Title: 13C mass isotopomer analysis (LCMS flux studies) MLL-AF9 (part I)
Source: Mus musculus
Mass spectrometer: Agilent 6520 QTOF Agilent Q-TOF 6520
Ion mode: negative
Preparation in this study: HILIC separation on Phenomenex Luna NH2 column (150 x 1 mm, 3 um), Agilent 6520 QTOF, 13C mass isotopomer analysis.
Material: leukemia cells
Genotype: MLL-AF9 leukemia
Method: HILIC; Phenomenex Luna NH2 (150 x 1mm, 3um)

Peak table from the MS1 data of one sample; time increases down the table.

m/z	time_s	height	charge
444.132	1047	1.4e3	-
344.030	1048	1.5e3	-
276.048	1048	1.4e3	-
196.975	1049	2.9e3	-
271.156	1049	2.1e3	-
184.985	1050	2.7e3	-
283.263	1050	1.7e3	-
488.270	1050	1.4e3	-
360.147	1050	1.3e3	-
346.069	1050	1.3e3	-
129.018	1051	3.3e3	-
173.003	1051	2.3e3	-
415.174	1052	1.3e3	-
347.086	1053	1.7e3	-
261.053	1053	1.3e3	-
479.299	1054	1.4e3	-
327.034	1055	1.6e3	-
288.066	1055	1.5e3	-
311.911	1055	1.3e3	-
344.029	1055	1.3e3	-
379.905	1056	1.4e3	-
141.015	1056	1.3e3	-
501.265	1057	2.0e3	-
329.092	1058	2.0e3	-
415.176	1058	1.4e3	-
304.062	1058	1.3e3	-
314.904	1059	2.5e3	-
358.154	1059	1.4e3	-
636.243	1061	1.3e3	-
439.964	1062	2.3e3	-
516.282	1062	1.2e3	-
617.239	1062	1.2e3	-
475.942	1063	2.7e3	1
531.282	1063	1.4e3	-
486.247	1064	1.7e3	-
404.012	1064	1.4e3	1
246.965	1064	1.4e3	-
458.222	1065	1.3e3	-
170.996	1066	1.9e3	-
318.079	1066	1.2e3	-
440.129	1067	2.5e3	-
471.256	1067	1.4e3	-
379.909	1067	1.2e3	-
388.130	1068	2.5e3	-
488.267	1068	1.7e3	-
445.225	1068	1.2e3	-
325.031	1069	3.6e3	-
331.103	1069	2.6e3	-
472.248	1069	2.5e3	-
344.033	1069	1.4e3	-
360.141	1069	1.3e3	-
214.914	1069	1.3e3	-
503.272	1070	2.6e3	-
719.055	1071	3.8e3	2
197.806	1071	1.7e3	-
502.255	1071	1.4e3	-
499.277	1071	1.3e3	-
515.282	1072	2.6e3	-
489.273	1072	2.2e3	1
718.805	1073	2.4e3	2
958.743	1073	1.6e3	3
389.121	1073	1.5e3	-
390.125	1074	1.5e3	-
514.881	1076	2.9e3	1
407.007	1076	2.4e3	-
424.975	1076	2.3e3	-
476.924	1076	2.1e3	1
480.969	1076	1.8e3	1
406.005	1077	3.0e3	-
323.029	1077	2.2e3	-
210.930	1077	1.8e3	-
314.908	1077	1.4e3	-
271.159	1077	1.3e3	-
830.025	1077	1.2e3	-
664.323	1078	1.3e3	-
408.010	1079	2.9e3	1
134.047	1079	1.5e3	-
429.027	1080	5.8e3	-
430.034	1080	5.2e3	1
853.052	1080	3.5e3	1
158.924	1080	3.3e3	-
611.842	1080	2.5e3	-
891.003	1080	2.1e3	-
347.074	1080	1.8e3	-
561.951	1080	1.3e3	1
521.933	1081	4.6e3	-
613.839	1081	2.6e3	-
541.937	1081	1.7e3	-
928.958	1081	1.3e3	-
854.046	1081	1.3e3	1
966.919	1081	1.3e3	-
523.936	1082	2.2e3	1
595.865	1082	1.8e3	-
383.997	1082	1.4e3	-
192.957	1082	1.3e3	-
217.001	1083	4.2e3	-
830.355	1083	1.8e3	3
388.130	1084	2.4e3	-
197.807	1086	1.7e3	-
136.891	1086	1.3e3	-
529.287	1088	2.2e3	1
327.026	1088	1.5e3	-
505.268	1088	1.2e3	-
423.095	1089	1.2e3	-
347.090	1090	1.7e3	-
141.016	1090	1.7e3	-
533.174	1090	1.5e3	1
446.225	1092	1.3e3	-
232.923	1093	5.0e3	-
444.237	1093	2.0e3	-
271.156	1094	2.0e3	-
261.056	1094	1.2e3	-
249.034	1095	3.8e3	-
440.871	1095	1.3e3	-
379.908	1096	1.5e3	-
313.907	1097	1.5e3	-
195.809	1098	1.5e3	-
311.910	1098	1.4e3	-
358.151	1098	1.2e3	-
329.921	1099	2.5e3	-
330.079	1099	1.4e3	-
317.092	1099	1.4e3	-
207.068	1100	1.8e3	-
275.934	1102	1.4e3	-
344.031	1104	1.4e3	-
380.905	1106	2.7e3	-
260.918	1108	4.3e3	-
332.695	1110	1.4e3	-
233.925	1111	1.3e3	-
317.097	1112	1.8e3	-
249.036	1114	3.7e3	-
249.033	1115	3.9e3	-
368.999	1115	1.8e3	-
110.898	1117	3.1e3	-
401.198	1117	1.2e3	-
522.032	1118	2.5e3	1
573.952	1118	2.4e3	-
208.534	1118	2.2e3	2
558.062	1118	1.8e3	-
389.127	1118	1.3e3	-
346.058	1119	2.0e3	-
484.046	1119	2.0e3	-
808.116	1119	1.8e3	1
260.514	1119	1.6e3	-
172.524	1119	1.6e3	-
488.272	1119	1.6e3	-
575.950	1119	1.3e3	1
531.285	1119	1.2e3	1
269.520	1119	1.2e3	-
470.255	1120	4.4e3	-
517.270	1120	1.4e3	-
304.064	1120	1.3e3	-
340.995	1121	4.9e3	1
460.227	1121	1.3e3	-
636.244	1121	1.3e3	-
487.280	1122	3.9e3	-
378.949	1122	2.6e3	-
519.935	1122	2.4e3	-
450.879	1122	1.4e3	-
376.943	1123	5.4e3	1
380.912	1123	2.0e3	-
489.274	1124	2.3e3	-
260.916	1126	3.2e3	-
527.277	1126	1.4e3	-
553.903	1127	1.2e3	-
479.970	1128	2.4e3	-
515.947	1128	1.7e3	-
174.950	1128	1.6e3	-
136.935	1130	2.5e3	-
347.090	1130	1.3e3	-
148.862	1131	2.2e3	-
499.278	1131	1.3e3	-
587.975	1132	3.6e3	-
652.044	1132	2.1e3	-
675.820	1132	1.8e3	1
174.988	1132	1.4e3	-
623.939	1132	1.3e3	1
158.924	1133	2.7e3	-
509.998	1133	2.6e3	1
516.970	1133	2.6e3	2
547.950	1133	1.9e3	-
581.900	1134	5.7e3	1
134.046	1134	2.5e3	-
346.060	1134	2.0e3	-
639.854	1134	2.0e3	-
535.948	1134	2.0e3	2
128.894	1134	1.8e3	-
392.901	1134	1.6e3	-
623.934	1134	1.4e3	1
126.903	1134	1.3e3	-
605.897	1134	1.3e3	-
144.868	1135	5.0e3	-
146.866	1135	4.8e3	-
579.909	1135	3.7e3	-
655.830	1135	2.5e3	1
567.932	1135	2.0e3	1
677.821	1135	1.8e3	1
263.474	1135	1.7e3	-
588.976	1135	1.5e3	-
529.961	1135	1.3e3	-
201.024	1136	2.3e3	-
192.957	1136	2.3e3	-
408.010	1136	2.0e3	-
546.946	1136	1.9e3	-
307.077	1136	1.4e3	-
542.902	1138	2.3e3	-
471.260	1138	1.2e3	-
402.994	1139	2.5e3	1
540.906	1139	2.3e3	-
558.872	1139	1.7e3	-
382.547	1140	1.5e3	2
504.938	1140	1.4e3	-
580.871	1140	1.2e3	-
578.863	1141	1.7e3	-
594.848	1141	1.4e3	-
304.062	1141	1.2e3	-
766.104	1143	2.9e3	-
108.901	1143	1.9e3	-
358.158	1143	1.4e3	-
531.280	1143	1.3e3	-
174.950	1144	1.7e3	-
358.155	1144	1.6e3	-
372.132	1144	1.3e3	-
804.057	1144	1.2e3	-
338.995	1145	1.5e3	-
423.094	1146	1.4e3	-
196.902	1146	1.3e3	-
446.231	1147	1.4e3	-
782.040	1148	2.8e3	1
371.537	1148	2.2e3	2
558.065	1148	1.6e3	-
332.695	1148	1.3e3	-
112.896	1149	2.3e3	-
317.096	1149	1.5e3	-
331.102	1150	2.3e3	-
329.092	1150	1.7e3	-
143.107	1150	1.2e3	-
344.031	1153	1.4e3	-
313.907	1154	2.0e3	-
330.082	1154	1.4e3	-
195.810	1155	1.7e3	-
325.031	1156	3.0e3	-
327.026	1156	1.3e3	-
249.035	1157	3.3e3	-
210.931	1158	1.9e3	-
347.090	1159	1.9e3	-
214.913	1159	1.7e3	-
233.923	1159	1.4e3	-
191.019	1159	1.3e3	-
255.232	1160	2.1e3	-
283.261	1160	1.3e3	1
505.273	1161	1.4e3	-
330.080	1164	1.3e3	-
196.901	1166	1.5e3	-
329.090	1167	1.7e3	-
274.053	1171	2.2e3	-
471.255	1171	1.4e3	-
325.034	1173	2.3e3	-
389.120	1173	1.4e3	-
248.974	1174	5.5e3	-
329.924	1174	2.6e3	-
112.898	1174	1.6e3	-
388.130	1175	2.0e3	-
160.840	1178	2.1e3	-
174.951	1178	1.6e3	-
330.081	1179	1.4e3	-
234.924	1180	1.4e3	-
318.889	1181	1.5e3	-
618.234	1181	1.4e3	-
143.104	1181	1.3e3	-
261.056	1181	1.2e3	-
313.907	1182	1.8e3	-
271.155	1182	1.6e3	-
517.270	1183	1.4e3	-
195.032	1183	1.3e3	-
515.283	1184	1.9e3	-
207.070	1184	1.5e3	-
197.809	1185	1.4e3	-
214.916	1185	1.4e3	-
347.087	1186	1.5e3	-
521.982	1187	3.8e3	1
559.939	1187	1.3e3	-
235.181	1188	1.3e3	-
283.262	1190	1.6e3	-
389.121	1190	1.3e3	-
488.272	1191	1.6e3	-
335.902	1191	1.4e3	-
271.156	1194	1.7e3	-
317.094	1194	1.3e3	-
128.893	1199	1.5e3	-
143.106	1199	1.4e3	-
261.053	1199	1.3e3	-
517.270	1202	1.3e3	-
458.220	1202	1.2e3	-
134.894	1206	2.3e3	-
307.078	1207	1.9e3	-
207.068	1208	1.5e3	-
141.016	1208	1.5e3	-
274.049	1211	1.8e3	-
317.097	1214	1.2e3	-
234.925	1215	1.4e3	-
381.902	1215	1.2e3	-
195.808	1215	1.2e3	-
488.274	1217	1.4e3	-
486.248	1218	1.7e3	-
286.911	1218	1.2e3	-
347.089	1222	1.3e3	-
195.810	1227	1.3e3	-
381.905	1231	1.5e3	-
174.952	1232	2.3e3	-
271.155	1233	1.6e3	-
274.051	1235	2.3e3	-
471.251	1238	1.5e3	-
439.874	1238	1.5e3	-
423.092	1238	1.3e3	-
636.244	1238	1.2e3	1
501.261	1239	1.6e3	-
389.117	1239	1.2e3	-
499.275	1240	1.3e3	-
192.956	1241	1.3e3	-
333.915	1242	1.2e3	-
271.156	1246	1.6e3	-
329.094	1246	1.5e3	-
275.935	1248	1.6e3	-
501.265	1248	1.4e3	-
329.091	1248	1.4e3	-
249.035	1251	2.5e3	-
234.924	1253	1.3e3	-
286.910	1254	1.4e3	-
261.917	1258	1.2e3	-
233.923	1259	1.4e3	-
335.901	1263	1.5e3	-
255.231	1265	2.1e3	-
201.023	1266	1.3e3	-
278.927	1267	1.3e3	-
318.885	1268	1.5e3	-
134.893	1269	1.7e3	-
331.099	1271	1.4e3	-
325.030	1272	1.6e3	1
195.032	1273	1.3e3	-
286.913	1277	1.4e3	-
249.035	1278	2.5e3	-
207.067	1280	1.6e3	-
157.121	1281	1.8e3	-
277.932	1281	1.4e3	-
338.895	1281	1.3e3	-
173.956	1283	2.2e3	-
335.899	1285	1.7e3	-
155.944	1291	1.3e3	-
325.028	1293	1.3e3	-
277.930	1296	1.6e3	-
318.888	1301	1.8e3	-
198.952	1302	2.9e3	-
283.260	1302	1.4e3	-
396.863	1303	1.5e3	1
283.263	1303	1.4e3	-
329.920	1305	3.8e3	-
307.077	1305	2.0e3	-
156.944	1305	1.3e3	-
173.957	1307	2.1e3	-
157.122	1308	1.7e3	-
174.953	1310	2.4e3	-
325.023	1311	1.2e3	-
362.893	1313	1.6e3	-
331.917	1314	4.2e3	-
379.907	1314	2.9e3	-
441.867	1316	1.4e3	-
382.903	1319	1.3e3	-
283.260	1319	1.3e3	-
396.862	1322	1.8e3	-
234.921	1323	2.4e3	-
255.232	1323	1.8e3	-
434.891	1325	2.5e3	-
197.806	1326	1.9e3	-
470.254	1327	1.4e3	-
315.904	1327	1.3e3	-
318.885	1328	2.0e3	-
148.862	1329	1.5e3	-
207.068	1330	1.7e3	-
484.878	1332	1.7e3	-
261.920	1333	1.3e3	-
275.933	1336	2.1e3	-
381.904	1337	1.9e3	-
249.034	1338	1.5e3	-
144.868	1343	3.5e3	-
441.870	1344	1.8e3	-
483.880	1345	1.3e3	-
805.985	1346	1.9e3	-
334.911	1346	1.2e3	-
333.914	1347	1.5e3	-
249.036	1348	1.6e3	-
174.952	1349	2.3e3	-
143.106	1349	1.3e3	-
362.890	1350	1.6e3	1
318.887	1352	1.9e3	-
396.865	1352	1.7e3	-
313.906	1363	3.5e3	-
196.901	1363	2.5e3	-
277.927	1363	1.6e3	-
311.909	1364	3.4e3	-
